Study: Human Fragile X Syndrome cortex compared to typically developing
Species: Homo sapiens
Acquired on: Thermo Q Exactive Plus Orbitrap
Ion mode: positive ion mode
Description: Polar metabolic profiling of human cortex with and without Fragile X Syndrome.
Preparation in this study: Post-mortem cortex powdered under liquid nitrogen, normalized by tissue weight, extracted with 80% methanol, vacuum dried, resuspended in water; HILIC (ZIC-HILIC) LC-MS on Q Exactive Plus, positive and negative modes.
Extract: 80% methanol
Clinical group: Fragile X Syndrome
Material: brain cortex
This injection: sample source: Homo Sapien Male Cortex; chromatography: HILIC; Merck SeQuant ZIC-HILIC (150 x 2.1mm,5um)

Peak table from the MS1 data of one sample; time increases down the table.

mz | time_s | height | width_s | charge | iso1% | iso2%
276.051 | 455 | 1.5e5 | 16 | - | - | -
212.106 | 455 | 8.0e4 | 16 | - | - | -
145.050 | 455 | 7.0e4 | 16 | - | - | -
429.208 | 455 | 4.8e4 | 10 | - | - | -
361.171 | 455 | 3.8e4 | 10 | - | - | -
351.158 | 456 | 3.1e5 | 20 | 1 | 16 | -
122.027 | 456 | 3.0e5 | 20 | - | - | -
304.096 | 456 | 2.9e5 | 20 | - | - | -
690.279 | 456 | 1.3e5 | 22 | - | - | -
271.143 | 456 | 1.3e5 | 33 | - | - | -
237.135 | 456 | 1.2e5 | 19 | - | - | -
389.104 | 456 | 1.1e5 | 22 | - | - | -
815.598 | 456 | 7.5e4 | 12 | - | - | -
218.988 | 456 | 5.9e4 | 13 | - | - | -
218.048 | 456 | 5.7e4 | 9 | - | - | -
690.201 | 457 | 1.8e5 | 13 | - | - | -
690.509 | 457 | 1.2e5 | 13 | - | - | -
333.213 | 457 | 6.4e4 | 16 | - | - | -
277.199 | 457 | 6.3e4 | 22 | - | - | -
112.087 | 457 | 5.6e4 | 9 | - | - | -
176.128 | 457 | 4.8e4 | 9 | - | - | -
156.138 | 457 | 4.5e4 | 16 | - | - | -
241.129 | 459 | 5.7e5 | 15 | - | - | -
255.145 | 459 | 5.6e5 | 27 | 1 | 15 | -
234.108 | 459 | 5.0e5 | 25 | - | - | -
690.048 | 459 | 1.6e5 | 10 | - | - | -
221.042 | 459 | 1.6e5 | 16 | - | - | -
248.113 | 459 | 1.5e5 | 16 | - | - | -
297.117 | 459 | 1.4e5 | 16 | - | - | -
747.633 | 459 | 1.3e5 | 29 | - | - | -
212.064 | 459 | 1.1e5 | 17 | - | - | -
185.053 | 459 | 1.1e5 | 19 | - | - | -
232.169 | 459 | 5.8e4 | 9 | - | - | -
275.135 | 460 | 5.5e5 | 23 | - | - | -
309.042 | 460 | 1.3e5 | 17 | - | - | -
85.029 | 460 | 1.1e5 | 43 | - | - | -
257.124 | 460 | 1.0e5 | 20 | - | - | -
229.118 | 460 | 8.7e4 | 20 | - | - | -
246.082 | 460 | 7.4e4 | 12 | - | - | -
109.102 | 460 | 5.8e4 | 19 | - | - | -
300.165 | 460 | 5.4e4 | 15 | - | - | -
192.087 | 462 | 2.3e5 | 14 | - | - | -
163.071 | 462 | 1.9e5 | 17 | - | - | -
214.071 | 462 | 1.9e5 | 16 | - | - | -
187.071 | 462 | 1.4e5 | 25 | - | - | -
186.087 | 462 | 1.4e5 | 20 | - | - | -
277.096 | 462 | 1.1e5 | 13 | - | - | -
227.050 | 462 | 5.0e4 | 9 | - | - | -
260.171 | 463 | 5.6e5 | 19 | - | - | -
314.084 | 463 | 3.3e5 | 14 | - | - | -
690.356 | 463 | 2.1e5 | 10 | - | - | -
230.113 | 463 | 1.9e5 | 38 | - | - | -
228.108 | 463 | 1.9e5 | 19 | - | - | -
284.197 | 463 | 1.8e5 | 119 | - | - | -
362.101 | 463 | 1.6e5 | 16 | - | - | -
190.082 | 463 | 1.5e5 | 13 | - | - | -
249.037 | 463 | 1.5e5 | 20 | - | - | -
332.117 | 463 | 1.3e5 | 13 | - | - | -
231.098 | 463 | 1.2e5 | 14 | - | - | -
230.186 | 463 | 1.1e5 | 17 | - | - | -
815.509 | 463 | 9.9e4 | 23 | - | - | -
179.049 | 463 | 8.3e4 | 23 | - | - | -
213.084 | 463 | 7.4e4 | 13 | - | - | -
183.086 | 465 | 5.1e5 | 16 | - | - | -
247.129 | 465 | 5.0e5 | 19 | - | - | -
129.055 | 465 | 3.8e5 | 23 | - | - | -
147.065 | 465 | 2.4e5 | 17 | - | - | -
338.182 | 465 | 2.4e5 | 19 | - | - | -
165.076 | 465 | 2.2e5 | 16 | - | - | -
111.044 | 465 | 2.0e5 | 22 | - | - | -
236.113 | 465 | 1.5e5 | 28 | - | - | -
304.086 | 465 | 1.2e5 | 16 | - | - | -
747.551 | 465 | 1.1e5 | 17 | 3 | 142 | -
428.275 | 465 | 9.0e4 | 48 | - | - | -
121.029 | 465 | 8.3e4 | 13 | - | - | -
256.139 | 465 | 7.1e4 | 6 | - | - | -
210.097 | 466 | 3.6e5 | 17 | - | - | -
263.074 | 466 | 2.9e5 | 22 | - | - | -
287.060 | 466 | 1.5e5 | 12 | - | - | -
337.160 | 466 | 1.4e5 | 12 | - | - | -
83.050 | 466 | 1.2e5 | 22 | - | - | -
187.108 | 466 | 9.0e4 | 20 | - | - | -
101.071 | 466 | 8.9e4 | 19 | - | - | -
241.180 | 466 | 6.0e4 | 29 | - | - | -
124.041 | 466 | 5.4e4 | 25 | - | - | -
243.186 | 468 | 4.2e5 | 9 | - | - | -
129.139 | 468 | 4.1e5 | 90 | - | - | -
488.235 | 468 | 3.8e5 | 22 | 1 | 24 | -
312.116 | 468 | 3.4e5 | 13 | - | - | -
174.076 | 468 | 2.6e5 | 14 | - | - | -
167.154 | 468 | 2.3e5 | 7 | - | - | -
137.107 | 468 | 2.0e5 | 6 | - | - | -
159.075 | 468 | 1.7e5 | 12 | - | - | -
128.071 | 468 | 1.5e5 | 58 | - | - | -
338.051 | 468 | 1.0e5 | 6 | - | - | -
279.093 | 469 | 4.4e5 | 6 | - | - | -
183.186 | 469 | 3.0e5 | 6 | - | - | -
448.174 | 469 | 2.5e5 | 10 | - | - | -
172.112 | 469 | 1.7e5 | 9 | - | - | -
94.066 | 469 | 1.6e5 | 10 | - | - | -
